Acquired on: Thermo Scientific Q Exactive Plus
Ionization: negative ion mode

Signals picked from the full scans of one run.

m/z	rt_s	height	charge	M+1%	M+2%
647.349	453	9.4e5	1	31	8
267.051	453	1.8e5	1	12	-
317.114	453	1.6e5	1	19	-
305.151	454	7.4e5	1	18	2
209.046	454	8.7e4	-	-	-
382.133	455	4.6e5	1	18	-
779.514	455	1.3e5	-	-	-
472.086	455	8.7e4	1	25	-
810.521	455	3.3e5	1	47	13
514.288	455	1.8e5	1	28	-
392.183	455	1.5e5	1	22	-
286.166	455	3.6e5	1	17	-
349.162	455	1.6e5	1	16	-
112.986	456	9.0e5	-	-	-
88.170	456	8.4e4	-	-	-
405.215	456	1.1e5	1	20	-
317.151	456	9.7e4	1	21	-
146.966	457	6.8e5	-	-	-
740.393	457	2.9e5	1	34	8
259.119	457	1.3e5	1	13	-
241.109	457	8.6e4	-	-	-
296.617	457	7.8e4	2	38	-
415.202	458	7.2e5	1	18	4
478.198	458	3.3e5	1	20	-
186.114	459	4.2e5	1	10	-
737.382	459	3.3e5	1	36	10
710.410	459	8.1e4	1	37	-
309.135	459	2.2e5	1	19	-
447.207	460	9.2e4	1	27	-
116.929	461	3.6e5	-	-	-
427.234	461	6.0e5	1	25	4
383.128	461	2.2e5	1	18	-
444.224	461	2.1e5	1	21	-
765.498	461	1.6e5	1	39	11
297.098	463	4.6e5	1	14	-
455.169	463	1.2e5	1	28	-
112.986	464	8.6e5	-	-	-
89.025	464	7.2e5	-	-	-
209.046	464	1.0e5	1	13	-
691.376	465	8.7e5	1	30	8
324.120	465	2.7e5	1	15	-
825.557	465	1.3e5	1	47	14
842.572	465	8.7e4	1	41	-
472.086	465	7.7e4	1	23	-
335.162	465	3.8e5	1	19	3
229.108	465	2.7e5	1	12	-
245.140	466	9.0e4	-	-	-
262.071	466	7.8e4	2	18	-
241.899	466	1.2e5	-	-	-
160.041	467	1.7e5	-	-	-
784.442	467	2.3e5	1	33	9
112.986	468	9.6e5	-	-	-
514.285	468	8.0e5	1	28	3
765.498	468	7.6e5	1	39	12
782.489	468	1.7e5	-	-	-
207.030	469	5.2e5	1	12	-
781.431	469	3.9e5	1	36	9
88.169	469	2.0e5	-	-	-
179.035	469	1.7e5	1	14	-
320.134	469	1.4e5	1	14	-
455.169	469	1.3e5	1	28	-
796.504	470	5.4e5	1	46	11
137.024	470	1.9e5	-	-	-
86.613	470	1.6e5	-	-	-
135.045	470	1.1e5	-	-	-
818.526	470	9.6e4	1	41	-
769.486	470	8.8e4	1	44	46
383.128	470	2.6e5	1	20	-
287.612	470	1.6e5	2	42	-
310.130	470	1.5e5	1	18	-
178.978	470	1.0e5	-	-	-
955.575	470	9.7e4	1	59	-
208.098	470	7.8e4	-	-	-
422.176	471	9.5e5	1	20	3
89.024	471	9.0e5	-	-	-
832.542	471	8.1e5	1	48	13
116.929	471	6.9e5	-	-	-
571.396	471	3.3e5	1	32	6
846.467	471	2.1e5	1	67	31
88.393	471	2.0e5	-	-	-
617.402	471	1.2e5	1	40	-
837.583	471	9.4e4	1	40	-
252.099	471	8.4e4	-	-	-
84.008	471	7.9e4	-	-	-
319.130	471	9.0e5	-	-	-
88.281	471	7.9e5	-	-	-
88.169	471	6.7e5	-	-	-
324.120	471	2.9e5	1	16	-
88.280	471	2.8e5	-	-	-
90.058	471	2.0e5	-	-	-
129.976	471	1.4e5	-	-	-
90.169	471	8.5e4	-	-	-
90.056	471	8.0e4	-	-	-
343.140	472	3.3e5	1	17	-
350.209	472	2.0e5	1	19	-
320.078	472	1.9e5	1	18	-
239.129	472	1.4e5	1	15	-
413.205	472	1.1e5	1	20	-
705.356	472	9.0e4	1	32	-
131.071	472	1.7e5	-	-	-
96.960	472	8.5e4	-	-	-
426.171	473	1.1e5	1	20	-
367.213	473	8.2e4	1	25	-
275.187	473	8.0e4	-	-	-
289.166	474	4.4e5	1	15	-
445.190	474	1.4e5	-	-	-
446.194	474	9.7e4	-	-	-
735.402	475	7.2e5	1	35	10
672.178	475	6.6e5	1	31	7
655.188	475	5.3e5	1	30	8
492.192	475	1.8e5	1	27	-
209.046	475	1.8e5	1	11	-
677.170	475	1.4e5	1	26	-
301.072	475	1.3e5	1	17	-
694.199	475	1.1e5	1	43	-
645.159	475	1.0e5	1	22	27
231.124	476	2.7e5	1	12	-
567.315	476	3.6e5	1	28	6
440.149	476	3.0e5	1	23	32
630.312	476	1.0e5	1	33	-
146.966	477	5.9e5	-	-	-
479.149	477	8.1e4	1	31	-
370.133	477	3.7e5	1	18	5
828.469	477	2.4e5	1	38	13
487.237	477	1.2e5	1	23	-
305.151	477	1.1e5	1	21	-
177.059	477	9.7e4	-	-	-
197.118	477	9.5e4	-	-	-
90.164	477	8.0e4	-	-	-
422.176	478	6.5e5	1	19	3
245.565	478	4.3e5	2	20	-
447.177	478	1.6e5	1	24	-
378.196	478	9.0e4	1	19	11
287.150	479	1.6e5	1	15	-
825.458	479	3.4e5	1	37	12
286.177	480	8.1e4	1	14	-
426.171	481	8.0e4	1	19	-
175.044	483	1.2e5	-	-	-
237.062	483	5.2e5	1	5	7
229.145	483	1.2e5	1	12	-
361.927	483	9.3e4	1	12	64
300.058	483	8.1e4	-	-	-
341.124	483	4.4e5	1	18	-
447.206	483	8.7e4	-	-	-
167.071	484	4.4e5	1	9	-
779.451	485	5.6e5	1	37	10
157.087	485	4.6e5	-	-	-
387.130	485	1.2e5	1	18	-
414.120	485	4.2e5	1	23	4
197.808	486	1.1e5	-	-	-
195.811	486	9.8e4	-	-	-
146.966	487	5.1e5	-	-	-
872.522	487	2.1e5	1	35	13
445.190	488	4.3e5	1	27	-
146.966	488	5.5e5	-	-	-
359.125	488	1.4e5	1	25	-
325.166	489	6.9e5	1	19	-
869.511	489	2.8e5	1	43	12
275.140	489	1.5e5	1	16	-
475.220	489	9.1e4	1	31	-
319.130	490	5.8e5	1	17	2
191.072	490	1.4e5	1	14	-
466.293	490	8.2e4	1	27	-
457.210	491	1.4e5	1	26	-
354.240	491	1.1e5	1	18	-
146.966	492	5.6e5	-	-	-
396.149	492	9.4e4	1	25	-
368.096	493	1.2e5	1	21	-
823.479	494	4.5e5	1	40	12
512.269	494	2.2e5	1	27	-
209.080	494	1.7e5	1	11	-
197.808	494	1.5e5	-	-	-
195.811	494	1.1e5	-	-	-
506.153	495	4.1e5	1	24	7
253.571	495	1.8e5	2	41	-
529.339	495	1.8e5	1	34	7
528.135	495	9.5e4	1	24	-
220.098	495	3.2e5	1	12	-
916.551	495	2.1e5	1	40	11
365.208	495	1.6e5	1	19	-
455.251	495	9.0e4	1	30	-
303.135	496	2.4e5	1	16	5
335.162	496	4.3e5	1	20	3
259.145	496	9.6e4	1	16	-
243.124	497	7.5e5	1	13	-
461.185	497	1.9e5	1	25	-
569.295	497	1.0e5	1	26	-
196.098	497	8.7e4	-	-	-
913.539	497	2.7e5	1	45	13
280.976	498	8.6e4	-	-	-
231.160	498	7.7e4	-	-	-
135.045	498	2.1e5	1	7	-
504.294	498	1.7e5	1	28	-
91.055	498	1.1e5	-	-	-
325.973	498	1.0e5	1	12	-
203.033	498	8.0e4	-	-	-
273.171	499	2.7e5	1	14	-
431.211	499	1.6e5	1	19	-
146.966	499	6.4e5	-	-	-
473.277	499	1.2e5	1	31	-
503.280	499	8.0e4	-	-	-
445.190	500	6.6e5	1	22	-
203.129	500	2.7e5	1	10	-
355.104	500	1.9e5	1	19	-
245.140	501	8.1e5	1	12	-
385.151	502	4.3e5	1	19	-
238.078	502	1.3e5	2	25	-
867.531	502	3.7e5	1	42	12
521.360	502	1.2e5	1	32	-
400.144	503	4.1e5	1	20	4
463.125	503	2.3e5	1	21	-
431.156	503	2.1e5	1	20	-
960.561	503	1.6e5	1	44	14
446.194	505	1.5e5	-	-	-
430.227	505	9.0e4	1	28	-
343.213	505	4.6e5	1	19	2
957.550	505	2.2e5	1	47	13
197.082	505	9.7e4	-	-	-
406.208	506	9.3e4	1	21	-
146.966	507	8.5e5	-	-	-
417.159	507	4.3e5	1	23	4
545.258	507	2.8e5	1	23	-
486.254	507	1.6e5	1	29	-
528.268	507	1.3e5	1	27	-
431.211	507	2.7e5	1	25	-
445.136	507	8.2e4	-	-	-
116.929	508	3.8e5	-	-	-
174.056	509	5.2e5	1	11	-
130.066	509	4.2e5	-	-	-
535.376	509	1.4e5	1	33	-
242.044	509	1.1e5	1	10	-
809.526	509	1.2e5	1	46	16
273.171	510	3.9e5	-	-	-
187.861	510	2.7e5	-	-	-
189.858	510	1.8e5	-	-	-
381.192	510	9.5e4	1	20	-
911.560	511	3.2e5	1	46	12
214.880	511	2.8e5	-	-	-
545.200	511	1.5e5	1	27	9
1004.589	511	1.4e5	1	47	17
271.167	511	7.6e4	1	13	-
414.123	511	3.8e5	1	20	3
323.150	511	2.5e5	1	20	-
253.065	511	1.6e5	-	-	-
195.811	511	9.1e4	-	-	-
216.877	511	8.3e4	-	-	-
297.182	511	8.1e4	1	17	-
274.604	511	7.7e4	2	30	-
288.620	512	8.3e4	2	35	-
146.966	513	6.1e5	-	-	-
231.124	513	1.9e5	1	11	-
1001.578	513	1.9e5	1	54	17
512.269	516	7.8e4	1	36	-
429.177	517	3.7e5	1	21	5
399.130	517	1.8e5	1	21	-
466.235	517	1.1e5	1	34	-
443.194	518	1.6e5	1	25	-
146.966	518	6.5e5	-	-	-
955.570	518	2.8e5	1	49	16
443.175	518	2.1e5	1	23	-
466.292	518	1.7e5	1	25	-
1048.617	518	1.1e5	1	54	18
475.182	519	3.8e5	1	22	7
334.133	519	2.1e5	1	15	-
387.185	519	1.1e5	1	20	-
343.086	520	8.2e5	1	16	4
273.171	520	3.2e5	-	-	-
267.160	520	1.6e5	1	13	-
815.416	520	1.0e5	1	40	16
640.404	521	8.2e5	1	34	8
1045.606	521	1.7e5	-	-	-
411.239	521	8.5e4	1	21	-
200.129	522	1.5e5	1	12	-
413.201	522	4.7e5	1	26	4
489.162	522	9.6e4	1	21	-
199.098	524	4.5e5	1	9	-
1046.610	524	8.3e4	1	37	-
318.135	524	1.0e5	1	14	-
466.235	525	1.4e5	1	30	-
380.147	526	3.0e5	1	18	-
288.128	526	2.6e5	1	14	-
999.599	526	2.4e5	1	51	19
430.227	526	8.6e4	1	30	-
1092.624	526	8.0e4	1	65	16
429.195	526	2.6e5	1	23	-
345.228	526	9.5e4	-	-	-
319.166	527	4.9e5	1	21	2
257.166	527	3.2e5	1	15	-
466.292	527	3.0e5	1	24	-
365.172	527	2.8e5	1	20	5
301.156	527	1.2e5	1	19	-
464.302	527	7.8e4	1	46	-
229.081	528	3.3e5	2	22	-
1089.613	528	1.5e5	1	52	18
426.196	528	1.4e5	1	27	-
560.266	528	8.3e4	2	54	-
445.191	528	1.1e5	1	27	-
473.203	530	3.3e5	1	24	5
443.157	530	1.5e5	1	20	-
241.899	530	1.4e5	-	-	-
469.281	530	7.6e4	1	25	-
257.130	531	7.9e5	1	16	-
301.119	531	8.2e4	1	23	-
1119.660	532	8.6e5	1	57	20
1136.651	532	7.7e4	1	56	18
519.208	532	5.3e5	1	24	6
482.287	532	1.7e5	1	26	-
197.808	532	1.2e5	-	-	-
195.811	532	9.8e4	-	-	-
1043.626	533	1.9e5	1	57	18
146.966	533	5.5e5	-	-	-
200.129	534	2.2e5	1	10	-
359.171	534	1.7e5	1	17	-
285.135	534	8.1e4	1	13	-
318.135	535	8.1e4	1	17	-
265.106	536	8.9e4	-	-	-
457.209	536	8.2e4	1	27	-
319.166	536	5.4e5	1	20	2
257.166	536	3.0e5	1	18	-
365.172	536	2.5e5	1	18	-
301.156	536	1.1e5	-	-	-
271.155	536	9.6e4	1	16	-
382.162	536	8.2e4	-	-	-
1133.640	537	1.3e5	-	-	-
179.035	537	1.3e5	1	9	-
1163.687	538	8.5e5	1	52	21
146.966	538	6.0e5	-	-	-
229.108	539	3.3e5	1	13	-
1087.634	539	1.9e5	1	46	16
287.612	540	1.4e5	-	-	-
333.146	540	3.4e5	1	19	-
406.198	540	1.5e5	1	20	-
605.277	540	9.1e4	1	30	-
517.229	541	2.9e5	1	26	-
347.161	541	2.3e5	1	19	-
380.146	542	3.2e5	1	19	-
501.217	542	1.4e5	1	27	-
385.138	542	8.7e4	1	18	-
487.182	543	1.5e5	1	27	-
146.966	543	5.9e5	-	-	-
1177.667	543	1.1e5	1	58	23
245.140	543	8.5e4	1	12	-
563.235	544	7.3e5	1	28	6
464.186	544	2.7e5	1	24	-
447.206	544	2.0e5	1	25	-
266.607	544	1.1e5	2	29	-
1131.661	545	1.7e5	1	58	19
527.251	545	9.8e4	1	32	-
379.083	546	1.5e5	1	20	-
368.146	547	1.1e5	1	19	-
577.214	547	8.3e4	1	33	-
305.151	548	2.6e5	1	17	-
327.218	548	8.3e4	-	-	-
487.237	548	3.6e5	1	26	-
360.185	548	9.9e4	1	21	-
267.124	551	2.1e5	1	17	-
347.161	551	2.1e5	1	19	-
466.292	551	1.9e5	1	24	-
514.285	551	1.9e5	1	30	-
1175.688	551	1.1e5	1	62	26
398.164	552	6.2e5	1	20	4
464.186	552	2.7e5	1	24	-
561.255	552	2.6e5	1	30	-
159.103	552	9.6e4	-	-	-
227.035	553	2.1e5	1	14	-
146.966	553	6.4e5	-	-	-
607.261	554	8.0e5	1	29	7
281.103	554	3.6e5	1	14	-
531.208	554	1.3e5	1	31	-
624.251	554	9.5e4	1	33	-
238.109	554	9.2e4	1	15	-
350.013	555	2.3e5	1	14	-
464.099	555	2.1e5	1	28	-
160.842	555	8.8e4	-	-	-
162.839	555	8.2e4	-	-	-
445.190	556	4.5e5	1	24	-
427.180	556	2.7e5	1	24	-
727.376	556	1.3e5	1	35	10
101.981	556	1.1e5	-	-	-
393.195	556	1.9e5	1	21	-
431.212	556	1.0e5	1	18	-
429.195	557	9.2e5	1	23	3
453.285	557	1.2e5	1	36	-
896.554	557	1.2e5	1	49	16
345.228	557	2.3e5	1	21	-
713.288	557	1.3e5	1	38	11
500.269	558	5.1e5	1	28	4
301.145	558	1.3e5	1	25	-
497.312	558	7.7e4	1	38	-
294.113	559	8.2e4	2	33	-
443.175	559	1.8e5	1	26	-
567.318	561	1.2e5	1	30	-
529.339	561	7.7e4	1	34	-
605.282	561	2.3e5	1	28	6
514.284	562	7.2e5	1	30	4
450.253	562	2.4e5	1	21	-
551.235	562	8.3e4	1	33	-
257.082	563	1.4e5	1	16	-
639.193	563	3.5e5	1	29	8
651.287	564	8.3e5	-	-	-
